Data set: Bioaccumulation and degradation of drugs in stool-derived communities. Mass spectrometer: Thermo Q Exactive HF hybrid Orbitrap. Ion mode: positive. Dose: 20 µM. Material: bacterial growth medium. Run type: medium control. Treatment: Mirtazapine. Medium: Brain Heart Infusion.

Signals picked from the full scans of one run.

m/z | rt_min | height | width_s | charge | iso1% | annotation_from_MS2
129.1024 | 2.97 | 1.3e7 | 2 | 1 | 6 |
115.0868 | 2.97 | 5.7e6 | 1 | - | - | C5H11N2O+
246.1562 | 2.98 | 4.6e7 | 2 | 1 | 9 | C9H20N5O3+
133.0973 | 2.98 | 2.8e7 | 2 | 1 | 7 |
462.2384 | 2.98 | 2.3e7 | 2 | 1 | 21 | C19H36N5O6S+
116.0708 | 2.98 | 1.8e7 | 2 | 1 | 6 | C5H10NO2+
641.8220 | 2.98 | 1.2e7 | 2 | 2 | 66 |
218.1500 | 2.99 | 5.3e7 | 2 | 1 | 11 | C9H20N3O3+
576.3019 | 3.00 | 2.5e7 | 3 | 2 | 63 |
276.1668 | 3.00 | 1.6e7 | 2 | 1 | 10 |
284.1355 | 3.00 | 9.8e6 | 2 | 1 | 12 | C11H18N5O4+
247.1401 | 3.00 | 6.4e6 | 2 | 1 | 10 | C9H19N4O4+
248.1606 | 3.01 | 3.1e7 | 2 | 1 | 11 | C10H22N3O4+
243.1089 | 3.01 | 1.1e7 | 2 | 1 | 9 | C9H15N4O4+
232.1405 | 3.02 | 1.4e7 | 2 | 1 | 10 |
304.1616 | 3.02 | 9.0e6 | 3 | 1 | 10 |
204.1344 | 3.02 | 1.7e7 | 3 | 1 | 9 |
337.1719 | 3.02 | 1.1e7 | 3 | 1 | 16 | C12H25N4O7+
276.1557 | 3.02 | 1.0e7 | 3 | 1 | 11 | C11H22N3O5+
507.2660 | 3.02 | 5.7e6 | 3 | 2 | 55 |
327.6823 | 3.02 | 5.0e6 | 3 | 2 | 28 |
303.1777 | 3.03 | 1.3e7 | 3 | 1 | 12 | C11H23N6O4+
262.1512 | 3.03 | 7.9e6 | 2 | 1 | 7 |
275.1715 | 3.03 | 7.7e6 | 3 | 1 | 10 |
333.1772 | 3.03 | 5.5e6 | 3 | 1 | 14 | C13H25N4O6+
277.1396 | 3.03 | 5.2e6 | 3 | 1 | 12 |
234.1449 | 3.04 | 1.5e7 | 2 | 1 | 9 |
397.2560 | 3.04 | 4.5e6 | 2 | 1 | 18 |
261.1559 | 3.04 | 9.5e6 | 2 | 1 | 9 |
223.0748 | 3.04 | 7.9e6 | 2 | 1 | 7 | C7H15N2O4S+
262.1399 | 3.04 | 5.5e6 | 2 | 1 | 10 |
259.1709 | 3.05 | 5.1e6 | 2 | 2 | 26 |
309.1658 | 3.06 | 1.6e7 | 4 | 1 | 13 | C12H25N2O7+
316.1877 | 3.08 | 5.4e6 | 3 | 2 | 34 |
79.0217 | 3.10 | 1.2e7 | 4 | - | - |
284.1720 | 3.11 | 5.5e6 | 4 | 1 | 12 |
79.0217 | 3.16 | 1.7e7 | 3 | - | - |
132.1021 | 3.16 | 1.3e7 | 6 | - | - |
132.1020 | 3.27 | 1.5e7 | 15 | - | - |
146.1652 | 3.27 | 6.2e6 | 14 | - | - | spermidine, C7H19N3 [M+H]+
79.0217 | 3.35 | 2.5e7 | 8 | - | - |
79.0217 | 3.37 | 2.4e7 | 3 | - | - |
79.0217 | 3.45 | 2.2e7 | 3 | - | - |
79.0217 | 3.48 | 1.9e7 | 2 | - | - |
79.0217 | 3.58 | 1.5e7 | 3 | - | - |
132.1020 | 3.60 | 1.3e7 | 8 | 1 | 0 | C6H14NO2+
79.0217 | 3.62 | 1.3e7 | 3 | - | - |
132.1020 | 3.67 | 1.2e7 | 4 | - | - |
118.0864 | 3.70 | 7.9e6 | 2 | - | - |
79.0217 | 3.73 | 1.1e7 | 2 | - | - |
132.1020 | 3.75 | 1.2e7 | 4 | - | - |
